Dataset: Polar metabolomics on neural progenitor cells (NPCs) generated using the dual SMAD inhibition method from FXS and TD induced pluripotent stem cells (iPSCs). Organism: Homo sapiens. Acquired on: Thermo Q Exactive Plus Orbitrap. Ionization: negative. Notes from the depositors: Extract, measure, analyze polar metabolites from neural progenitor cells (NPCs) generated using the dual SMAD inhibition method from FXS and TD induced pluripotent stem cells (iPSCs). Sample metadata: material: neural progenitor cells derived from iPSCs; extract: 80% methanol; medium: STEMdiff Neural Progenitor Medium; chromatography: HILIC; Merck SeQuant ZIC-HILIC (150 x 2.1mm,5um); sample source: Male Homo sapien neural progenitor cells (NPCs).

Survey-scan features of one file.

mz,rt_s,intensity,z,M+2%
138.066,681,9.1e5,-,-
79.029,681,2.3e5,-,-
129.029,681,2.2e5,-,-
286.068,682,2.7e5,1,-
304.079,682,1.2e6,1,-
198.917,683,1.5e5,-,-
124.014,685,2.2e5,-,-
85.039,685,1.6e5,-,-
163.069,685,1.5e5,-,-
187.062,686,1.4e6,-,-
172.062,686,1.3e6,-,-
146.035,686,1.3e6,-,-
161.046,686,1.3e6,-,-
144.056,686,1.1e6,-,-
94.003,686,1.0e6,-,-
198.078,686,1.0e6,-,-
116.024,686,9.4e5,-,-
133.040,686,9.3e5,-,-
152.045,686,8.3e5,-,-
214.073,686,8.3e5,-,-
201.078,686,8.1e5,-,-
158.046,686,8.0e5,-,-
135.055,686,7.8e5,-,-
184.062,686,7.5e5,-,-
117.019,686,6.3e5,-,-
210.078,686,6.3e5,-,-
135.030,686,6.0e5,-,-
228.089,686,5.9e5,-,-
132.019,686,5.5e5,-,-
204.088,686,5.3e5,-,-
200.057,686,5.2e5,-,-
159.030,686,4.9e5,-,-
158.035,686,4.8e5,-,-
212.094,686,4.8e5,-,-
169.051,686,4.7e5,-,-
183.067,686,4.5e5,-,-
241.084,686,4.5e5,-,-
203.093,686,4.4e5,-,-
229.084,686,4.4e5,-,-
118.003,686,4.4e5,-,-
200.094,686,4.3e5,-,-
172.051,686,4.3e5,-,-
142.040,686,4.3e5,-,-
89.013,686,4.2e5,-,-
243.100,686,3.9e5,-,-
185.046,686,3.8e5,-,-
84.019,686,3.8e5,-,-
143.035,686,3.8e5,-,-
226.073,686,3.7e5,-,-
230.104,686,3.7e5,-,-
211.073,686,3.6e5,-,-
232.084,686,3.5e5,-,-
230.068,686,3.5e5,-,-
155.035,686,3.5e5,-,-
244.084,686,3.3e5,-,-
215.093,686,3.3e5,-,-
188.093,686,3.2e5,-,-
178.073,686,3.1e5,-,-
182.046,686,3.1e5,-,-
109.003,686,3.0e5,-,-
213.078,686,3.0e5,-,-
219.088,686,2.9e5,-,-
242.105,686,2.9e5,-,-
223.073,686,2.8e5,-,-
212.057,686,2.8e5,-,-
147.055,686,2.8e5,-,-
115.029,686,2.7e5,-,-
170.046,686,2.7e5,-,-
72.992,686,2.6e5,-,-
220.084,686,2.6e5,-,-
240.089,686,2.6e5,-,-
127.014,686,2.6e5,-,-
192.077,686,2.4e5,-,-
231.089,686,2.4e5,-,-
267.100,686,2.4e5,-,-
139.014,686,2.3e5,-,-
194.056,686,2.3e5,-,-
215.068,686,2.3e5,-,-
246.100,686,2.3e5,-,-
164.065,686,2.3e5,-,-
215.057,686,2.2e5,-,-
119.035,686,2.2e5,-,-
218.104,686,2.2e5,-,-
152.082,686,2.2e5,-,-
164.057,686,2.1e5,-,-
252.100,686,2.1e5,-,-
139.061,686,2.1e5,-,-
174.030,686,2.1e5,-,-
258.100,686,2.1e5,-,-
186.041,686,2.1e5,-,-
231.100,686,2.1e5,-,-
163.050,686,2.0e5,-,-
160.070,686,2.0e5,-,-
149.082,686,2.0e5,-,-
156.040,686,2.0e5,-,-
227.068,686,2.0e5,-,-
227.105,686,2.0e5,-,-
192.041,686,2.0e5,-,-
234.099,686,2.0e5,-,-
154.998,686,1.9e5,-,-
269.116,686,1.9e5,-,-
112.003,686,1.9e5,-,-
154.025,686,1.8e5,-,-
197.057,686,1.8e5,-,-
256.084,686,1.8e5,-,-
92.013,686,1.8e5,-,-
204.052,686,1.7e5,-,-
264.101,686,1.7e5,-,-
186.067,686,1.7e5,-,-
221.068,686,1.7e5,-,-
285.111,686,1.7e5,-,-
192.088,686,1.6e5,-,-
242.068,686,1.6e5,-,-
257.079,686,1.6e5,-,-
273.111,686,1.6e5,-,-
175.025,686,1.6e5,-,-
181.072,686,1.6e5,-,-
294.111,686,1.6e5,-,-
209.067,686,1.5e5,-,-
248.079,686,1.5e5,-,-
296.127,686,1.5e5,-,-
238.084,686,1.5e5,-,-
100.998,686,1.5e5,-,-
167.045,686,1.5e5,-,-
113.023,686,1.5e5,-,-
124.058,686,1.5e5,-,-
206.057,686,1.5e5,-,-
191.011,688,2.4e5,-,-
196.928,699,1.6e5,-,-
304.061,701,4.6e5,-,-
120.019,704,5.4e5,-,-
117.020,704,5.4e5,-,-
178.061,704,5.2e5,-,-
161.082,704,5.1e5,-,-
115.014,704,4.4e5,-,-
104.024,704,3.8e5,-,-
94.040,704,2.8e5,-,-
109.003,704,2.7e5,-,-
168.041,704,2.6e5,-,-
189.041,704,2.5e5,-,-
182.056,704,2.4e5,-,-
212.057,704,2.1e5,-,-
180.041,704,2.1e5,-,-
123.038,704,2.0e5,-,-
215.068,704,1.9e5,-,-
123.066,704,1.8e5,-,-
144.019,704,1.8e5,-,-
201.089,704,1.8e5,-,-
76.987,704,1.8e5,-,-
102.018,704,1.8e5,-,-
178.072,704,1.7e5,-,-
217.084,704,1.7e5,-,-
93.044,704,1.7e5,-,-
168.077,704,1.6e5,-,-
156.041,704,1.6e5,-,-
119.043,704,1.6e5,-,-
197.083,704,1.5e5,-,-
181.072,704,1.5e5,-,-
176.065,704,1.5e5,-,-
209.067,704,1.5e5,-,-
93.027,704,1.4e5,-,-
207.052,704,1.4e5,-,-
216.052,704,1.4e5,-,-
108.038,705,4.8e5,-,-
194.056,705,1.7e5,-,-
121.003,705,1.6e5,-,-
139.061,705,1.5e5,-,-
252.924,707,2.9e5,-,-
204.033,709,1.8e5,-,-
248.024,710,2.6e5,1,-
164.057,712,1.9e5,-,-
137.071,712,1.6e5,-,-
126.055,712,1.6e5,-,-
156.041,712,1.5e5,-,-
543.951,714,2.6e5,-,-
234.914,714,2.6e5,-,-
240.871,714,2.1e5,-,-
198.954,714,1.6e5,-,-
579.028,714,7.6e5,1,4
224.916,715,2.1e5,-,-
386.034,715,1.7e5,1,-
238.870,715,1.4e5,-,-
521.984,715,7.8e5,1,4
117.020,718,3.6e5,-,-
85.039,721,1.5e5,-,-
158.943,722,3.4e5,-,-
136.961,722,2.1e5,-,-
117.019,727,4.3e5,-,-
140.964,727,2.6e5,-,-
311.169,727,1.9e5,-,-
99.055,727,1.5e5,-,-
237.090,728,3.3e5,-,-
118.003,728,2.6e5,-,-
215.057,728,1.8e5,-,-
178.073,728,1.5e5,-,-
144.019,728,1.5e5,-,-
174.030,728,1.4e5,-,-
152.082,728,1.4e5,-,-
176.941,730,3.0e5,-,-
212.057,730,2.1e5,-,-
